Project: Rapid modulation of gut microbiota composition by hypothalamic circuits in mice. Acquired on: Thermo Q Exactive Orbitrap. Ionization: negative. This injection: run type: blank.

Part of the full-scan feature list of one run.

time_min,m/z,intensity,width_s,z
7.95,91.0016,1.0e6,38,-
7.95,243.8994,9.4e5,161,-
7.95,90.9816,2.7e5,35,-
8.01,182.9827,2.0e5,32,-
8.01,150.9991,1.8e5,119,-
8.06,61.9883,9.5e6,22,-
8.06,132.8691,1.3e6,16,-
8.06,255.8222,1.2e6,157,-
8.06,179.9037,2.1e5,186,-
8.06,219.8459,1.9e5,77,-
8.11,197.8086,5.0e5,71,-
8.11,195.8116,4.2e5,119,-
8.11,90.9807,2.7e5,22,-
8.11,91.0273,2.5e5,19,-
8.17,172.8688,2.7e5,138,-
8.22,160.8433,2.2e7,26,-
8.22,162.8403,2.2e7,26,-
8.22,128.0367,2.0e6,29,-
8.22,89.0251,1.9e6,45,-
8.22,143.8663,5.8e5,112,-
8.22,221.9033,4.8e5,157,-
8.22,170.8719,4.3e5,106,-
8.22,215.8812,1.7e5,177,-
8.27,159.8798,1.9e6,64,-
8.27,146.9399,2.7e5,180,-
8.27,187.8707,1.7e5,106,-
8.33,212.8853,3.5e5,116,-
8.33,168.8881,2.6e5,180,-
8.33,126.8823,2.0e5,109,-
8.38,189.8590,1.6e7,106,-
8.38,164.8372,7.4e6,29,-
8.38,214.8807,5.9e6,116,-
8.38,216.8770,1.7e6,116,-
8.38,158.8478,1.5e6,64,-
8.38,91.0015,1.2e6,19,-
8.38,315.8335,2.6e5,112,-
8.38,91.0284,2.1e5,13,-
8.38,157.8845,1.5e5,87,-
8.44,187.8620,2.6e7,112,-
8.44,191.8559,2.6e6,106,-
8.44,185.8665,1.6e6,106,-
8.44,163.8407,6.8e5,99,-
8.44,162.8336,1.7e5,55,-
8.49,92.0079,3.3e6,26,-
8.49,162.8340,1.9e5,55,-
8.49,160.8375,1.8e5,100,-
8.54,128.0366,2.2e6,19,-
8.54,80.9753,1.3e6,19,-
8.54,163.8739,2.0e5,103,-
8.54,265.8506,1.7e5,125,-
8.59,161.8769,1.2e6,106,-
8.59,102.9579,4.9e5,231,-
8.65,89.0251,1.8e6,19,-
8.65,190.9293,7.8e5,180,-
8.65,188.8623,7.4e5,116,1
8.65,241.8993,4.8e5,119,-
8.65,186.8984,3.5e5,119,-
8.65,90.9808,3.4e5,39,-
8.65,160.8363,1.8e5,90,-
8.70,91.0044,1.7e8,22,1
8.70,141.8692,8.8e5,116,-
8.70,68.9958,4.3e5,13,-
8.70,189.8662,2.0e5,29,-
8.70,187.8531,1.8e5,71,-
8.70,162.8345,1.6e5,26,-
8.76,161.8436,9.5e5,103,1
8.76,180.9006,4.4e5,145,-
8.76,150.8878,2.2e5,103,-
8.86,82.9724,5.3e5,174,-
8.86,91.0273,2.8e5,55,-
8.86,317.8304,2.0e5,99,-
8.86,160.8503,1.7e5,129,-
8.92,160.8433,2.5e7,42,-
8.92,162.8403,2.4e7,42,-
8.92,164.8372,7.5e6,26,1
8.92,128.0367,2.3e6,23,-
8.92,89.0251,1.7e6,19,-
8.92,93.0087,1.7e6,55,1
8.92,158.8479,1.6e6,35,-
8.92,80.9753,1.2e6,45,-
8.92,130.9585,8.7e5,58,-
8.92,68.9958,4.4e5,32,-
8.92,159.8463,3.3e5,119,-
8.92,132.9556,3.0e5,77,-
8.92,152.8848,2.0e5,125,-
8.97,223.9005,1.9e5,161,-
9.08,366.8863,1.8e5,13,-
9.13,89.0251,2.1e6,39,-
9.13,313.9309,1.8e6,13,-
9.13,286.9118,1.7e6,16,-
9.13,288.9088,6.1e5,81,-
9.13,364.8895,3.6e5,13,-
9.13,391.9083,3.4e5,10,-
9.13,124.9853,3.3e5,13,-
9.13,262.9896,2.6e5,16,-
9.13,287.9113,2.2e5,81,-
9.13,142.9829,2.0e5,13,-
9.29,187.8620,2.3e7,51,1
9.29,160.8433,2.3e7,32,-
9.29,162.8403,2.2e7,32,1
9.29,185.8665,1.5e6,48,-
9.29,158.8478,1.4e6,23,-
9.29,132.8691,9.3e5,29,-
9.29,130.9585,8.6e5,13,-
9.29,161.8436,7.8e5,29,-
9.29,141.8691,7.3e5,48,-
9.29,166.8341,7.3e5,29,-
9.29,243.8993,5.0e5,48,-
9.29,94.9259,4.7e5,26,-
9.29,159.8463,3.1e5,19,-
9.29,215.0335,2.4e5,13,-
9.29,245.8948,2.1e5,51,-
9.35,159.8798,1.7e6,51,-
9.35,143.8662,5.0e5,29,-
9.35,132.9556,3.0e5,29,-
9.40,191.8560,2.2e6,51,-
9.40,161.8769,1.2e6,48,-
9.45,91.0044,1.7e8,55,-
9.45,208.9353,6.9e6,81,-
9.45,214.8807,5.5e6,61,-
9.45,210.9323,2.9e6,77,-
9.45,209.9348,7.5e5,77,1
9.45,248.9219,5.1e5,71,-
9.45,190.8595,3.7e5,45,-
9.45,212.8853,3.0e5,61,-
9.45,157.9774,3.0e5,74,-
9.45,262.8536,2.0e5,93,-
9.45,203.9374,1.9e5,84,-
9.51,216.8773,1.6e6,64,1
9.51,122.8956,2.6e5,58,-
9.67,91.0274,3.2e5,19,-
9.78,91.0018,1.3e6,51,-
9.78,140.9874,1.2e6,68,-
9.78,219.9634,2.1e5,77,1
9.78,154.9486,1.7e5,55,-
9.83,61.9883,1.2e7,32,-
9.83,218.9639,2.1e6,77,1
9.83,172.9588,1.8e6,87,-
9.83,232.9250,5.8e5,64,-
9.83,241.8993,5.2e5,61,-
9.83,90.9807,3.0e5,19,-
9.83,240.9111,1.8e5,151,-
9.88,91.0044,1.8e8,19,-
9.88,140.9874,1.2e6,16,-
9.88,229.9375,2.6e5,51,-
9.88,278.9300,2.2e5,67,-
9.88,159.9731,1.6e5,119,-
9.88,272.8824,1.5e5,51,-
9.94,231.9320,5.3e6,61,-
9.94,313.9309,1.2e6,87,-
9.94,236.9535,6.1e5,74,-
9.94,232.9322,5.4e5,55,1
9.94,187.9427,4.7e5,64,-
9.94,296.9407,2.1e5,71,-
9.94,390.8705,1.9e5,29,1
9.94,339.8385,1.8e5,45,-
10.04,235.9539,6.0e6,74,-
10.04,140.9874,1.1e6,26,-
10.04,237.9506,4.8e5,71,-
10.04,310.9020,3.7e5,61,-
10.04,286.9507,2.3e5,109,-
10.04,314.9304,1.8e5,55,-
10.10,173.9584,1.8e5,64,-
10.10,220.9609,1.6e5,58,-
10.10,192.9297,1.6e5,113,-
10.15,91.0044,1.9e8,10,-
10.15,128.0367,4.6e6,90,-
10.15,80.9753,1.5e6,55,-
10.20,61.9883,1.1e7,22,-
10.31,91.0275,3.4e5,48,-
10.31,335.8911,1.8e5,45,-
10.31,235.9267,1.5e5,13,-
10.37,91.0044,2.0e8,35,-
10.37,391.9083,1.8e5,71,1
10.53,128.9609,1.2e6,26,-
10.53,90.9803,2.6e5,32,-
10.58,146.9672,6.6e6,45,-
10.63,75.0090,3.4e5,228,-
10.69,128.0366,2.5e6,16,-
10.74,92.0077,4.7e6,113,-
10.74,89.0251,2.1e6,64,-
10.74,452.3017,2.1e5,301,-
10.79,146.9672,8.2e6,13,1
10.79,235.9265,3.5e5,26,-
10.79,68.9958,3.0e5,35,-
10.79,116.9299,2.3e5,42,-
10.85,90.9811,3.7e5,71,-
10.90,91.0044,2.1e8,13,1
11.01,91.0043,2.0e8,16,-
11.06,146.9672,9.9e6,16,-
11.06,157.0129,1.8e5,109,-
11.17,235.9265,4.4e5,13,-
11.17,91.0275,4.1e5,42,-
11.22,146.9672,9.5e6,54,-
11.33,90.9819,3.1e5,22,-
11.44,91.0268,2.4e5,32,-
11.44,235.9265,1.7e5,13,-
11.49,128.0366,3.6e6,32,-
11.54,90.9811,3.9e5,42,-
11.60,91.0285,2.0e5,42,-
